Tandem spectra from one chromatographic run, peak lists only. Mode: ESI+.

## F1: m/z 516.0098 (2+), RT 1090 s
104.9922  100%
105.9955  19%
186.9117  5%
186.9951  53%
187.9985  26%
268.9143  7%

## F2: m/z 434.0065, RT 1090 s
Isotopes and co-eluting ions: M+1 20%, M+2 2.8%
104.9922  100%
105.9955  23%
186.9951  16%
187.9985  10%

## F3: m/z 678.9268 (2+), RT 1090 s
104.9921  66%
186.9117  6%
186.9951  100%
268.9143  34%
268.9976  29%
350.9170  13%

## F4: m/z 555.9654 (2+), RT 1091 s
104.9922  93%
186.9116  10%
186.9952  38%
268.9143  70%
268.9977  4%
350.9171  100%
368.8443  4%
432.8369  5%
432.9202  13%
450.8474  13%
514.8403  11%
514.9232  5%

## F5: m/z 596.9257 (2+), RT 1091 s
104.9921  100%
186.9117  8%
186.9951  89%
268.9142  28%
268.9977  11%
350.9170  8%

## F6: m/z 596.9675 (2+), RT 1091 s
104.9922  100%
186.9117  8%
186.9951  88%
268.9143  27%
268.9977  10%
350.9170  8%

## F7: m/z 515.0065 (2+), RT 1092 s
104.9922  100%
186.9118  5%
186.9952  66%
268.9144  7%
268.9977  4%

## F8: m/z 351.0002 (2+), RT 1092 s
104.9922  100%
186.9118  32%
186.9953  12%
204.9223  6%

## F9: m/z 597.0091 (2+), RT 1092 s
104.9922  100%
186.9118  7%
186.9952  88%
268.9143  23%
268.9977  10%
350.9171  7%

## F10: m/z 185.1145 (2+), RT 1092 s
53.2976  1%
55.3890  1%
63.9580  1%
75.8325  1%
93.6284  1%
110.3299  1%
129.5615  1%
174.3218  1%
185.1147  100%

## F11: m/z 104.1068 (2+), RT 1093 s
58.0653  2%
60.0810  15%
104.1069  100%

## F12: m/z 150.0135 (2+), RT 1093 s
62.9819  76%
120.0031  100%
150.0137  67%

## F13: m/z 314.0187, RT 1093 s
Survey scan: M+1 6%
120.0031  22%
150.0137  100%

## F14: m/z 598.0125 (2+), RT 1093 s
104.9922  100%
105.9955  16%
186.9118  6%
186.9952  73%
187.9986  28%
268.9144  17%
268.9978  7%
270.0012  5%
350.9171  6%

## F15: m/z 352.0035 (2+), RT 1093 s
104.9923  100%
105.9956  32%
186.9119  17%
186.9953  7%
187.9986  7%
204.9224  4%

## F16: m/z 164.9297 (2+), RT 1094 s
62.9819  45%
91.6227  3%
164.9299  100%

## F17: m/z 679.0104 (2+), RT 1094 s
104.9922  63%
186.9952  100%
268.9144  24%
268.9977  29%
350.9171  10%

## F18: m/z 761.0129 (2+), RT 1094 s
104.9922  63%
186.9952  100%
268.9144  25%
268.9977  39%
350.9171  14%

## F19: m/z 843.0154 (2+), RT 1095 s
104.9921  46%
186.9951  100%
268.9143  17%
268.9976  60%
350.9169  17%

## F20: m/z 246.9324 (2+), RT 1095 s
82.9448  4%
164.9299  100%
186.9118  9%

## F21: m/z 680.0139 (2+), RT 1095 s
104.9922  74%
105.9955  9%
186.9117  4%
186.9951  100%
187.9985  33%
268.9143  20%
268.9977  24%
270.0011  14%
350.9170  8%

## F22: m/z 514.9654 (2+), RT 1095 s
104.9922  100%
186.9952  66%
268.9144  6%

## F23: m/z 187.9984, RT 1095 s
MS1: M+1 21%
104.9922  100%
105.9956  97%

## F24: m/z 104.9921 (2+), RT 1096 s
54.9516  62%
59.4972  65%
60.0830  74%
61.2141  74%
61.7793  72%
63.2368  78%
67.2877  66%
68.9715  68%
70.8094  69%
72.8884  66%
74.8936  71%
75.1730  74%
76.3716  69%
87.6849  84%
98.5548  100%
118.1901  76%

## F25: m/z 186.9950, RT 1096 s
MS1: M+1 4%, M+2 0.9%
104.9922  100%

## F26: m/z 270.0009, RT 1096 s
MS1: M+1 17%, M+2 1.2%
104.9922  100%
105.9956  49%

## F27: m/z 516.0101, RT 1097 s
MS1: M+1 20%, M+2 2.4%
104.9922  100%
105.9956  19%
186.9952  52%
187.9986  26%

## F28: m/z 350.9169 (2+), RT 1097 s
104.9922  100%
186.9118  19%
186.9953  12%

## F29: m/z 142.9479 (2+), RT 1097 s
124.9375  100%
142.9480  60%

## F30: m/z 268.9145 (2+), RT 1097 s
104.9922  100%

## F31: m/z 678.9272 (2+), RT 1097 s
104.9922  58%
186.9952  100%
268.9144  19%
268.9977  28%
350.9171  7%

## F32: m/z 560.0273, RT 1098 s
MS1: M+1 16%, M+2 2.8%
150.0136  100%

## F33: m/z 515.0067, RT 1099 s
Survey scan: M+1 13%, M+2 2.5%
104.9922  100%
186.9952  65%
268.9145  5%

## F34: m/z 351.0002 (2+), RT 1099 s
104.9922  100%
186.9118  17%
186.9952  11%

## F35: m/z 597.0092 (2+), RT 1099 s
104.9922  100%
186.9118  4%
186.9952  93%
268.9144  15%
268.9978  11%
350.9171  4%

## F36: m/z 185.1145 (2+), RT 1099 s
54.9658  1%
58.0151  1%
59.6857  1%
62.4808  1%
71.8843  1%
72.2642  1%
73.7123  1%
75.4940  1%
79.5420  1%
85.4473  1%
91.8336  1%
93.0817  1%
96.6779  1%
97.2843  1%
103.9230  1%
120.0800  1%
121.0424  1%
134.4765  1%
161.0949  1%
182.9188  1%
185.1147  100%
189.4594  1%

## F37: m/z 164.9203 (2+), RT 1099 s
62.9819  100%
164.9205  66%

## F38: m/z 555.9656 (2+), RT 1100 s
104.9922  85%
186.9116  8%
186.9952  38%
268.9143  69%
350.9171  100%
432.9202  14%
450.8476  6%
514.8405  6%
514.9235  4%

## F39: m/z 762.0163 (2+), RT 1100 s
104.9922  71%
105.9955  8%
186.9952  100%
187.9985  26%
268.9143  15%
268.9977  33%
270.0012  15%
350.9171  8%

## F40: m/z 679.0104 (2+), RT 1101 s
104.9922  59%
186.9951  100%
268.9143  16%
268.9977  29%
350.9170  6%

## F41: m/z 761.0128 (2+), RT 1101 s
104.9921  60%
186.9951  100%
268.9143  16%
268.9976  38%
350.9170  9%

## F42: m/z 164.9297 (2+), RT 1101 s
62.9819  44%
91.6206  3%
164.9300  100%

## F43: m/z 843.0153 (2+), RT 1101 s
104.9921  44%
186.9951  100%
268.9143  12%
268.9976  62%
350.9169  11%

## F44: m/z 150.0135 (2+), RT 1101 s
62.9819  73%
120.0031  100%
150.0137  66%

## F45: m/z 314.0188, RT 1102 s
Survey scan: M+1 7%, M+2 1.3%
120.0031  22%
150.0137  100%

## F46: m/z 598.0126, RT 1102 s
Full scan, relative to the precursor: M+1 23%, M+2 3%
104.9922  100%
105.9955  15%
186.9952  73%
187.9985  28%
268.9143  9%
268.9977  7%
270.0012  5%

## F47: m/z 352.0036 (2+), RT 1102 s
104.9922  100%
105.9956  32%
186.9118  9%
186.9952  7%
187.9986  7%

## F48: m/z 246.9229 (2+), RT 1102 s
82.9448  5%
164.9205  100%
164.9299  66%
186.9118  6%

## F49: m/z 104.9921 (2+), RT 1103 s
54.4286  91%
56.9584  78%
74.1981  82%
75.7956  91%
83.8074  95%
97.5986  98%
99.4287  92%
100.9579  92%
104.9919  100%
116.1262  96%

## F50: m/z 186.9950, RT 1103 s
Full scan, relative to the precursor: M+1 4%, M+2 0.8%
104.9922  100%

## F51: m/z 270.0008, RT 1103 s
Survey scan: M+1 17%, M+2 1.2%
104.9922  100%
105.9956  47%

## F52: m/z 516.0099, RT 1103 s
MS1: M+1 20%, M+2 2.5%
104.9922  100%
105.9955  18%
186.9952  51%
187.9985  25%

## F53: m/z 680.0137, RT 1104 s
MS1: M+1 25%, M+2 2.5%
104.9922  74%
105.9955  10%
186.9952  100%
187.9985  33%
268.9143  12%
268.9977  25%
270.0012  15%
350.9170  4%

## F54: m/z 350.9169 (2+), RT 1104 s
104.9922  100%
186.9118  14%
186.9952  12%

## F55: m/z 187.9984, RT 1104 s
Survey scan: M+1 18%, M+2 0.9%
104.9922  99%
105.9956  100%

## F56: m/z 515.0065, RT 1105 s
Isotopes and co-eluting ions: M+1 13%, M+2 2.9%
104.9922  100%
186.9952  66%
268.9978  4%

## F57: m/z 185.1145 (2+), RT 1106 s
53.6510  1%
54.0818  1%
55.9171  1%
57.3556  1%
61.5652  1%
61.7816  1%
64.2512  1%
64.2642  1%
64.9584  1%
76.0103  1%
78.6125  1%
79.6903  1%
125.5340  1%
129.6116  1%
169.6292  1%
180.7990  1%
185.1147  100%

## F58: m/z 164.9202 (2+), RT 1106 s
62.9818  100%

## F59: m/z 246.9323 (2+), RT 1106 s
82.9448  10%
104.9922  4%
164.9205  14%
164.9298  100%
186.9117  9%

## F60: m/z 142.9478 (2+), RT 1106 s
124.9374  100%
142.9480  63%

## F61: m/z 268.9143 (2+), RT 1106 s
104.9922  100%

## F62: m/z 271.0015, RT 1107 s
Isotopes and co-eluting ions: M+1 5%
104.9922  100%
105.9956  11%
106.9964  47%

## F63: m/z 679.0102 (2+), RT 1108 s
104.9922  61%
186.9952  100%
268.9143  11%
268.9977  28%
350.9171  5%

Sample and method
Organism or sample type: Mus musculus
Acquired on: Thermo Exactive Plus Orbitrap
This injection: time: 9 h; material: bone marrow-derived macrophages; method: HILIC, positive mode; treatment: cystine starvation plus LPS; genotype: wild type; chromatography: HILIC; XBridge BEH Amide (150 x 2.1mm, 2.5um)
Title: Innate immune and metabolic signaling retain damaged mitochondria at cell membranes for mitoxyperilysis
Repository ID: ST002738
